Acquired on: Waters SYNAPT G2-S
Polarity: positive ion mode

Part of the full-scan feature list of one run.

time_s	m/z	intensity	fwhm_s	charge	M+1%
391	133.0861	8.1e2	193	-	-
391	282.0497	8.0e2	57	-	-
391	261.1290	6.1e2	49	-	-
391	191.0553	6.1e2	49	-	-
391	170.1294	5.1e2	21	-	-
391	177.1122	4.8e2	52	-	-
391	416.0368	4.7e2	37	-	-
391	371.0628	4.6e2	69	-	-
391	326.9659	3.9e2	48	-	-
391	294.2039	3.7e2	37	-	-
391	280.0959	3.0e2	24	-	-
394	335.1088	1.6e3	17	-	-
394	195.1212	5.3e2	40	-	-
394	534.3124	4.2e2	49	-	-
394	538.2825	4.2e2	28	-	-
394	210.1856	3.3e2	28	-	-
399	625.3570	1.6e3	25	1	30
399	536.2418	1.5e3	13	-	-
399	482.2899	9.7e2	28	-	-
399	700.3119	8.0e2	17	-	-
399	371.2279	6.2e2	52	-	-
399	547.3578	6.2e2	32	-	-
399	515.5377	5.4e2	49	-	-
399	194.1172	4.9e2	49	-	-
399	784.5782	4.6e2	28	-	-
399	659.2844	3.6e2	21	-	-
399	342.0162	3.4e2	49	-	-
403	555.3075	1.6e3	20	1	28
403	143.0729	1.4e3	17	-	-
403	132.0815	1.3e3	17	-	-
403	180.1003	1.0e3	17	-	-
403	142.0652	8.8e2	17	-	-
403	514.5368	8.3e2	97	-	-
403	119.0685	6.6e2	28	-	-
403	333.0668	5.9e2	24	-	-
403	346.3114	4.5e2	37	-	-
403	439.1928	3.8e2	65	-	-
407	310.2001	1.5e3	20	-	-
407	520.3372	1.4e3	33	1	33
407	456.3309	1.3e3	15	-	-
407	281.0084	1.2e3	15	-	-
407	252.1704	1.1e3	25	-	-
407	265.0337	8.9e2	15	-	-
407	808.5793	8.4e2	20	-	-
407	184.0899	8.1e2	15	-	-
407	759.5676	7.9e2	15	-	-
407	576.2348	7.5e2	53	-	-
407	327.1965	6.0e2	37	-	-
407	249.0612	5.9e2	15	-	-
407	568.3356	5.7e2	36	-	-
407	415.2532	5.5e2	45	-	-
407	782.5762	5.2e2	24	-	-
407	265.1108	4.8e2	40	-	-
407	136.0759	4.1e2	45	-	-
407	531.3099	3.9e2	17	-	-
407	164.0709	3.6e2	24	-	-
407	189.1243	3.4e2	25	-	-
407	564.3560	3.3e2	48	-	-
407	363.3103	3.0e2	68	-	-
407	689.1966	2.9e2	20	-	-
411	112.8960	1.5e3	15	-	-
411	211.1011	1.4e3	12	-	-
411	476.1991	1.1e3	12	-	-
411	192.0393	1.1e3	12	-	-
411	361.3610	8.9e2	20	-	-
411	339.0984	8.9e2	15	-	-
411	114.8931	7.5e2	20	-	-
411	760.5804	6.6e2	28	-	-
411	332.2044	5.1e2	24	-	-
411	613.1754	4.6e2	76	-	-
411	215.0919	4.0e2	23	-	-
411	170.0478	3.8e2	20	-	-
411	139.9152	3.4e2	20	-	-
411	347.1839	2.9e2	33	-	-
411	251.0460	2.9e2	25	-	-
411	615.3952	2.8e2	20	-	-
414	126.0553	1.7e3	20	-	-
414	168.0661	1.1e3	12	-	-
414	592.2096	9.5e2	33	-	-
414	538.2768	7.6e2	28	-	-
414	252.0514	7.4e2	20	-	-
423	459.4739	4.4e2	85	-	-
423	305.1557	3.8e2	40	-	-
427	221.1856	8.2e2	16	-	-
431	110.0353	1.3e3	15	-	-
431	230.9496	1.1e3	20	-	-
431	212.9781	9.5e2	15	-	-
431	343.1639	8.6e2	20	-	-
431	235.0307	8.2e2	15	-	-
431	631.2818	5.5e2	16	-	-
431	261.1310	5.5e2	64	-	-
431	344.0637	5.0e2	16	-	-
431	663.4588	4.1e2	36	-	-
431	375.3542	2.4e2	15	-	-
436	202.1068	1.4e3	15	-	-
436	242.0996	1.3e3	15	-	-
436	135.0301	1.1e3	15	-	-
436	197.0045	7.6e2	15	-	-
436	453.2093	6.6e2	40	-	-
436	183.0616	5.6e2	28	-	-
436	483.2180	4.4e2	36	-	-
436	159.0670	3.7e2	16	-	-
436	343.0198	3.7e2	28	-	-
436	541.2594	2.7e2	23	-	-
436	379.1317	2.1e2	31	-	-
436	533.3331	2.0e2	31	-	-
439	610.1757	1.3e3	32	-	-
439	373.2773	1.1e3	28	-	-
439	536.1622	6.4e2	33	-	-
439	104.0533	5.1e2	15	-	-
439	118.2878	3.7e2	23	-	-
439	565.1565	3.4e2	16	-	-
442	429.2378	8.5e2	20	-	-
442	225.9696	6.9e2	15	-	-
442	150.0585	6.5e2	12	-	-
442	118.3232	6.5e2	28	-	-
442	269.1600	5.1e2	20	-	-
442	549.1877	5.1e2	16	-	-
442	371.2244	4.4e2	76	-	-
442	159.1186	4.2e2	16	-	-
442	118.3101	4.1e2	20	-	-
442	209.9949	3.3e2	15	-	-
442	118.3319	3.0e2	20	-	-
442	247.1665	2.7e2	28	-	-
447	176.8756	1.4e3	20	-	-
447	160.9013	1.1e3	25	-	-
447	516.2900	8.1e2	23	-	-
447	577.3280	7.8e2	16	1	49
447	278.0641	7.3e2	16	-	-
447	413.2637	6.6e2	20	-	-
447	725.2273	5.1e2	36	-	-
447	726.2258	4.5e2	36	-	-
447	256.9635	3.0e2	44	-	-
447	213.1625	2.0e2	20	-	-
447	118.2136	1.5e2	15	-	-
451	721.5074	7.4e2	53	-	-
451	195.1228	3.0e2	32	-	-
451	689.1909	2.9e2	16	-	-
451	144.9276	2.9e2	25	-	-
455	116.9685	1.2e3	23	-	-
455	222.1704	9.0e2	32	-	-
455	220.0827	5.5e2	23	-	-
455	751.2307	5.5e2	56	-	-
455	224.1307	4.5e2	16	-	-
455	520.3303	4.4e2	44	-	-
455	219.1875	2.7e2	25	-	-
455	538.1623	2.7e2	40	-	-
459	233.0787	5.1e2	80	-	-
459	674.8608	4.5e2	23	-	-
459	513.8959	4.4e2	32	-	-
459	283.1744	4.3e2	56	-	-
459	369.3830	4.3e2	32	-	-
459	837.2271	3.2e2	32	-	-
459	527.2443	2.3e2	28	-	-
464	179.0349	9.6e2	25	-	-
464	238.0928	8.4e2	23	-	-
464	722.5063	6.7e2	25	-	-
464	331.2089	4.4e2	40	-	-
464	192.1377	4.1e2	53	-	-
464	176.1280	3.9e2	32	-	-
464	476.3041	3.6e2	64	-	-
464	395.1663	3.6e2	60	-	-
464	214.2530	3.2e2	40	-	-
464	837.8378	3.0e2	16	-	-
464	346.3071	3.0e2	36	-	-
464	237.1956	2.8e2	28	-	-
464	138.1020	2.6e2	23	-	-
464	139.1242	2.0e2	25	-	-
464	259.2821	1.9e2	20	-	-
467	230.2475	1.5e3	65	-	-
467	658.8965	9.1e2	28	-	-
467	226.1439	6.5e2	56	-	-
467	181.0333	5.3e2	25	-	-
467	642.9253	5.2e2	28	-	-
467	120.9824	5.0e2	40	-	-
467	195.1846	4.3e2	36	-	-
467	660.8888	3.9e2	32	-	-
467	477.2975	3.9e2	53	-	-
467	503.1076	3.7e2	45	-	-
467	206.1199	3.6e2	28	-	-
467	326.9656	3.3e2	28	-	-
467	285.3351	3.2e2	48	-	-
467	782.1442	2.7e2	28	-	-
467	124.0862	2.6e2	33	-	-
467	379.1921	2.5e2	23	-	-
471	237.1162	1.6e3	20	-	-
471	511.8984	1.2e3	32	-	-
471	802.2477	1.2e3	25	1	64
471	217.1047	1.1e3	41	-	-
471	132.1026	1.1e3	15	-	-
471	273.1673	7.2e2	40	-	-
471	642.9152	6.2e2	23	-	-
471	444.1623	5.6e2	15	-	-
471	209.2005	4.2e2	28	-	-
475	366.9016	1.4e3	28	-	-
475	119.1187	1.2e3	20	-	-
475	270.1334	1.1e3	25	-	-
475	100.0763	9.1e2	53	-	-
475	636.9063	8.8e2	36	-	-
475	326.9386	7.0e2	45	-	-
